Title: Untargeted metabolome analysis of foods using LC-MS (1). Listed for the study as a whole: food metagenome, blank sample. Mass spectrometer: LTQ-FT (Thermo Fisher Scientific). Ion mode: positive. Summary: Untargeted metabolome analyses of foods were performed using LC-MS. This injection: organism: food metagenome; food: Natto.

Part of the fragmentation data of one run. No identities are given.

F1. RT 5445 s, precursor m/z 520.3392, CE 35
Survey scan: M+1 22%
183.971:21 185.072:2 444.289:1 502.405:100 503.428:52

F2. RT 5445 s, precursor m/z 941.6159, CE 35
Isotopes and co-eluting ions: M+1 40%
531.635:22 545.337:42 572.265:53 668.352:42 695.227:30 696.200:100 766.825:21 767.526:15 876.610:15 924.768:50

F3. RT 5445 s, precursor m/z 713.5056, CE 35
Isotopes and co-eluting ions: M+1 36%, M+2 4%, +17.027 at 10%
322.787:4 326.217:3 344.279:23 483.228:9 596.230:100 609.451:7 667.354:3 668.177:5 694.725:10 695.384:36

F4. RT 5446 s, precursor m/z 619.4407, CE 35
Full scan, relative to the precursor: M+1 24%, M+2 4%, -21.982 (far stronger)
240.255:2 278.307:24 282.987:12 293.269:4 323.296:100 349.251:35 448.365:2 520.341:2 600.754:3 601.538:3

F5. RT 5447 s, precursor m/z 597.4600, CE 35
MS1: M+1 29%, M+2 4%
337.412:6 398.343:8 426.271:100 579.385:4

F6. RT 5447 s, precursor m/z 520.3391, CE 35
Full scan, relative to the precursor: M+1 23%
184.051:19 185.093:2 502.447:100 503.492:52

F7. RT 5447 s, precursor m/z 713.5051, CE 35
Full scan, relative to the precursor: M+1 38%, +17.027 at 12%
227.112:6 344.261:24 483.379:14 541.423:6 575.681:3 596.295:100 598.309:3 694.848:19 695.484:26 696.400:4

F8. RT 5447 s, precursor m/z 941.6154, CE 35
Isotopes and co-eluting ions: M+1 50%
405.193:57 563.723:100 653.819:65 677.147:37 696.633:73 728.713:68 762.878:86 906.743:94 911.144:95 923.763:80

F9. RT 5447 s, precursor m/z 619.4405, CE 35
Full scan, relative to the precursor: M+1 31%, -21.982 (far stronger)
277.089:4 278.169:17 283.064:7 293.285:2 323.336:100 324.240:2 349.339:36 448.352:2 519.016:2 601.458:3

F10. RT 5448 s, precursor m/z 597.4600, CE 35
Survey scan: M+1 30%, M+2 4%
337.363:5 398.268:7 426.247:100 578.825:1 579.447:1

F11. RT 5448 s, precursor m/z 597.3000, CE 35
337.297:8 398.303:7 426.250:100 561.317:2 579.326:5

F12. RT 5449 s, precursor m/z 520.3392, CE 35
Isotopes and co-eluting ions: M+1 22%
184.044:21 185.106:3 502.472:100 503.424:75

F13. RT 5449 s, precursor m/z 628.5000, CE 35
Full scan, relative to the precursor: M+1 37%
313.201:2 337.245:6 373.197:3 416.997:3 503.144:2 505.013:5 507.274:24 539.602:2 610.592:7 611.350:100

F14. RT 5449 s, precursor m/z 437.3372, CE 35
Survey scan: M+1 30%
175.000:19 359.407:6 377.370:33 378.372:2 391.169:2 401.321:1 419.270:100

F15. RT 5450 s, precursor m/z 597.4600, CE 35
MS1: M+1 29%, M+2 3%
337.398:5 398.315:6 426.317:100 579.327:2

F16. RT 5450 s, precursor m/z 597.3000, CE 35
337.399:4 398.333:9 426.226:100 579.185:3

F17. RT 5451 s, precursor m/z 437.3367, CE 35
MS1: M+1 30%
175.032:16 359.399:7 377.343:27 378.297:2 391.292:3 419.322:100

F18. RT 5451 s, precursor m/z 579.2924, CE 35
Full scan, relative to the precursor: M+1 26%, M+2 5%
245.205:8 317.149:17 335.062:6 337.326:36 380.189:5 405.333:5 465.110:5 533.057:6 560.384:15 561.319:100

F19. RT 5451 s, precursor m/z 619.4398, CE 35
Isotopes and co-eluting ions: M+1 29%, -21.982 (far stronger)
277.193:7 278.250:23 283.144:7 293.265:8 323.313:100 349.307:34 420.443:1 601.063:3

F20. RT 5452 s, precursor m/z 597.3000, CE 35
337.361:7 398.306:9 426.250:100 561.246:1 579.191:3

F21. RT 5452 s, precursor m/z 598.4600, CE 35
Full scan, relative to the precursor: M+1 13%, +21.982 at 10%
337.299:1 398.218:4 399.278:4 426.215:100 427.316:58 562.457:1 579.875:3 580.716:2

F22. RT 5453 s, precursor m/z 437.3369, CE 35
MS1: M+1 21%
129.019:2 175.085:18 280.332:2 377.376:27 378.450:2 391.213:2 419.286:100

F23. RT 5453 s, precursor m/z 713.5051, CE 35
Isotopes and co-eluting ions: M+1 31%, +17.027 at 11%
329.369:7 337.257:16 344.157:12 578.646:7 596.351:47 597.343:100 600.640:10 695.711:15 696.335:87 706.057:11

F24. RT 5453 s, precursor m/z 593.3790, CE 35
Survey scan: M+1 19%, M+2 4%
275.310:1 354.137:2 384.241:4 412.180:100 412.791:4 499.488:2 522.677:2 557.403:3 564.040:1 574.554:2

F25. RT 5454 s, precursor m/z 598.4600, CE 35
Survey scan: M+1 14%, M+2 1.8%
337.362:1 338.321:2 398.266:7 399.373:2 426.234:100 427.305:37 579.565:2 580.366:3

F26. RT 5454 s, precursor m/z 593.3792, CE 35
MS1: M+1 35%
384.161:11 394.257:1 412.198:100 557.407:1 575.267:4

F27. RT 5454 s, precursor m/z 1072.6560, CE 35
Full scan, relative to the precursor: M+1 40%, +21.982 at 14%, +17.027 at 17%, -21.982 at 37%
703.381:18 707.646:37 715.459:17 721.628:90 828.135:41 828.738:73 833.168:27 846.280:26 959.600:38 1054.772:100

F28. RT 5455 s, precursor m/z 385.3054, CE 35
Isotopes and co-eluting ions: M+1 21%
128.989:28 130.016:40 146.930:10 220.944:2 256.271:3 338.981:5 340.243:3 367.358:100 368.211:72 376.001:2

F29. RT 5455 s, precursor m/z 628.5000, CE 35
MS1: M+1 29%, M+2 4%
339.128:2 373.256:3 419.235:3 505.428:2 507.202:10 521.275:3 567.143:3 597.215:4 610.771:18 611.396:100

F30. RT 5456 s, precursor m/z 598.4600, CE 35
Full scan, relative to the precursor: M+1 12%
262.036:1 337.314:2 398.309:6 399.304:3 412.330:2 426.231:100 427.303:57 499.907:1 579.217:2 580.145:4

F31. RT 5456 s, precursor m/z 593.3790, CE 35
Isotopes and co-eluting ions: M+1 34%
282.259:3 384.022:8 394.257:1 412.279:100 557.431:2 574.364:2 575.245:2

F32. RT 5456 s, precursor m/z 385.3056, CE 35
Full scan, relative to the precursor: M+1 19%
128.981:17 129.969:36 146.970:12 221.032:2 279.089:2 339.251:3 362.915:2 367.253:69 368.160:100 368.932:2

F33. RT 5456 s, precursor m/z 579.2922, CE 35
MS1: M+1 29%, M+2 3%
251.237:7 305.167:7 317.186:5 335.089:9 337.364:38 401.907:12 472.292:6 478.585:6 518.333:4 561.327:100

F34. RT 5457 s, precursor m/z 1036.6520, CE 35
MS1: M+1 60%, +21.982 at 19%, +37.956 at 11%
433.765:28 580.403:63 685.370:100 686.548:33 794.418:52 879.410:21 889.605:22 1002.858:22 1020.213:76 1020.818:66

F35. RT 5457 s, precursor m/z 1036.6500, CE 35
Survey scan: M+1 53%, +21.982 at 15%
441.312:17 465.260:10 578.279:12 659.249:13 677.372:21 685.501:100 887.353:8 905.559:29 1018.063:11 1018.691:74

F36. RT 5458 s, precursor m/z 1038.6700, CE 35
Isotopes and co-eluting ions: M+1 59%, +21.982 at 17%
441.190:15 554.302:11 580.292:21 685.430:65 686.511:13 687.545:10 794.008:12 808.668:9 907.297:12 1020.608:100

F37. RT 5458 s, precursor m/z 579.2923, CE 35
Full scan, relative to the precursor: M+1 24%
245.106:9 316.946:16 335.339:15 337.387:46 464.978:5 487.406:4 488.443:5 511.445:5 560.775:27 561.388:100

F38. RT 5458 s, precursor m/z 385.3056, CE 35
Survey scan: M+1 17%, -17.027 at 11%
128.943:30 129.954:48 147.039:18 235.034:1 256.306:6 325.307:1 339.039:4 366.703:9 367.345:84 368.228:100

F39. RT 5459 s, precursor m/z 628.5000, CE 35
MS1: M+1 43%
417.176:2 506.743:2 507.346:16 523.460:2 567.370:2 579.573:3 595.214:2 597.341:2 610.253:4 611.336:100

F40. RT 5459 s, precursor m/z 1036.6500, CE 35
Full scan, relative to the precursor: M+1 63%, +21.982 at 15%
441.172:10 578.221:14 667.376:7 677.342:20 685.449:100 877.479:8 887.637:7 905.544:29 1000.752:7 1018.570:85

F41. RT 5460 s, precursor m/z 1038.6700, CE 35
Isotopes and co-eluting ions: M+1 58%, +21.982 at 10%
441.269:13 679.424:12 685.499:93 697.393:11 810.529:17 907.589:26 925.596:12 1002.645:12 1020.070:27 1020.670:100

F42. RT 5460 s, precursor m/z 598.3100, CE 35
337.359:4 398.278:5 412.326:2 426.248:100 440.356:2 561.274:1 579.245:4

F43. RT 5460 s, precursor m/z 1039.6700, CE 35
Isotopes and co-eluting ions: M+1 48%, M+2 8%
467.021:22 520.509:31 580.230:26 685.499:71 686.461:62 793.739:13 908.752:19 926.512:13 1020.983:42 1021.719:100

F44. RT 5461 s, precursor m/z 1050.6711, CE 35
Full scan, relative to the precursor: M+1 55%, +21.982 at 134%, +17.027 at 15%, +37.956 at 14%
441.217:8 595.158:11 685.505:100 691.609:12 709.368:17 822.429:9 919.636:13 937.450:13 987.328:14 1032.526:84

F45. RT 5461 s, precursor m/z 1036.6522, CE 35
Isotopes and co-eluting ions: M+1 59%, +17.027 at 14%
441.268:6 465.288:10 578.262:18 667.468:11 677.321:16 685.506:100 792.337:13 808.523:6 905.334:28 1018.581:66

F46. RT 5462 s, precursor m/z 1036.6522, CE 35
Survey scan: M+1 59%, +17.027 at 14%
441.424:19 554.420:23 685.320:72 686.571:100 793.414:11 878.598:23 905.763:38 906.597:28 1018.817:42 1019.642:91

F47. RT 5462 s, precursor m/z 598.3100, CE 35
326.961:2 338.289:4 371.832:2 398.386:6 399.365:3 412.295:3 426.206:100 427.331:31 535.522:5 562.153:1

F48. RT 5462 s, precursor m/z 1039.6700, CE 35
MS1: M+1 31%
502.371:14 508.857:9 685.493:67 686.506:53 811.643:20 907.402:9 908.489:22 985.713:9 1011.847:9 1021.645:100

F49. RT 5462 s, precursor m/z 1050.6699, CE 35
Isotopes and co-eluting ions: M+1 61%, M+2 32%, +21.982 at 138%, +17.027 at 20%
441.438:13 554.227:13 610.326:20 685.426:100 822.115:6 892.467:6 919.566:14 1004.757:8 1015.685:9 1032.485:32

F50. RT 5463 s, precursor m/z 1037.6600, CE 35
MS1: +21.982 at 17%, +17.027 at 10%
578.195:16 677.296:13 678.323:10 685.405:100 686.438:62 878.415:11 905.579:31 906.558:18 1018.478:39 1019.551:64

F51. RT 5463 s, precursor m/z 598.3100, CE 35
337.367:4 338.321:1 398.285:5 412.337:2 426.216:100 427.295:6 440.314:4 579.209:4 580.318:1

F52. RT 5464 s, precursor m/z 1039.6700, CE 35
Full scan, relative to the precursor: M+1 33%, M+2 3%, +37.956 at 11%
668.404:38 679.422:21 685.603:58 686.501:100 811.770:15 890.562:16 908.593:21 926.666:18 1020.968:32 1021.675:92

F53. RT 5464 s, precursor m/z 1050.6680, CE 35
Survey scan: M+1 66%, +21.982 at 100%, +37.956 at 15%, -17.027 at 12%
610.448:21 667.514:11 685.511:100 709.612:9 822.370:15 891.430:12 919.578:22 937.669:17 1022.516:14 1032.690:68

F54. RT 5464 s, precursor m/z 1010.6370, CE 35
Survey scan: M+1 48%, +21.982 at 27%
441.162:3 570.439:3 637.381:5 651.626:3 655.408:3 673.483:22 782.478:5 879.656:7 974.805:4 992.591:100

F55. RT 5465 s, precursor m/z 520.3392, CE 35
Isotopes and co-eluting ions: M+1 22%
184.081:17 502.431:100 510.799:1

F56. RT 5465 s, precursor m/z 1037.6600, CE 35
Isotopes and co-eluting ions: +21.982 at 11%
677.515:13 685.494:36 686.579:94 834.484:15 860.245:13 878.634:11 905.600:21 906.502:23 1019.062:14 1019.696:100

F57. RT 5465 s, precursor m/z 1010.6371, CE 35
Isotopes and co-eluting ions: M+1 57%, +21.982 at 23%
554.408:5 570.220:5 655.419:7 665.475:4 673.467:38 681.324:3 782.812:3 879.556:12 974.495:8 992.602:100

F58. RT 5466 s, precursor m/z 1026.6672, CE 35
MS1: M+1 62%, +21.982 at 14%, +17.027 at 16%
556.379:26 564.090:30 590.375:40 671.278:66 681.147:47 866.821:22 896.868:44 909.270:52 912.851:57 1008.702:100

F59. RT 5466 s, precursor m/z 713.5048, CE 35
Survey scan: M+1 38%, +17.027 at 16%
337.356:51 344.231:34 345.124:21 579.474:35 596.245:64 597.086:72 599.314:16 684.497:16 695.649:31 696.560:100

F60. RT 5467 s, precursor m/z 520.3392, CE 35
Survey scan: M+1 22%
183.981:14 502.422:100
